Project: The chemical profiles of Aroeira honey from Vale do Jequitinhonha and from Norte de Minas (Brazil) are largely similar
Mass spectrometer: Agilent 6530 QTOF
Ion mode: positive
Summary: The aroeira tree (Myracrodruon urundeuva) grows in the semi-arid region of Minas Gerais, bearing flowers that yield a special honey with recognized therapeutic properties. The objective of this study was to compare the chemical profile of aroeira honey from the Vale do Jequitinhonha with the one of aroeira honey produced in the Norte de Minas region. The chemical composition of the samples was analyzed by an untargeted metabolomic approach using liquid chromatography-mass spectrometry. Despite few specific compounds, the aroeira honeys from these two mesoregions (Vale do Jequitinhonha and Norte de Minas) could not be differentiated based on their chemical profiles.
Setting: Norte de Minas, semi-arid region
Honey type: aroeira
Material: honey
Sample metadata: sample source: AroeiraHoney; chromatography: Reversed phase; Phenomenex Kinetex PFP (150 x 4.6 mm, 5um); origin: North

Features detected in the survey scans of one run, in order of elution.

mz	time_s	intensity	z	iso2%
126.057	255	1.2e3	-	-
140.956	257	1.6e3	-	-
119.036	258	1.3e3	-	-
124.992	258	1.1e3	-	-
180.975	258	1.1e3	-	-
232.133	258	2.6e3	-	-
140.986	259	1.6e3	-	-
141.957	259	1.2e3	-	-
142.907	259	1.2e3	-	-
246.088	260	1.3e3	-	-
109.066	262	1.1e3	-	-
109.944	262	2.2e3	-	-
392.287	262	1.1e3	-	-
122.097	263	2.8e3	-	-
303.148	263	1.3e3	-	-
125.927	263	1.2e3	-	-
140.957	263	1.9e3	-	-
315.158	263	1.4e3	-	-
254.995	263	1.2e3	-	-
350.086	263	1.2e3	-	-
121.029	264	3.3e3	-	-
308.112	264	1.5e3	-	-
282.134	264	1.2e3	-	-
110.072	265	1.8e3	-	-
149.064	265	1.5e3	-	-
142.906	265	1.3e3	-	-
250.086	265	1.3e3	-	-
152.983	265	1.2e3	-	-
137.964	265	1.2e3	-	-
381.145	266	2.5e3	-	-
166.959	266	1.7e3	-	-
140.961	266	1.6e3	-	-
116.976	267	4.5e3	-	-
126.055	267	1.6e3	-	-
141.960	267	1.1e3	-	-
350.082	267	1.1e3	-	-
132.102	268	1.9e3	-	-
407.115	268	1.4e3	-	-
136.931	268	5.2e3	-	-
219.047	269	1.2e3	-	-
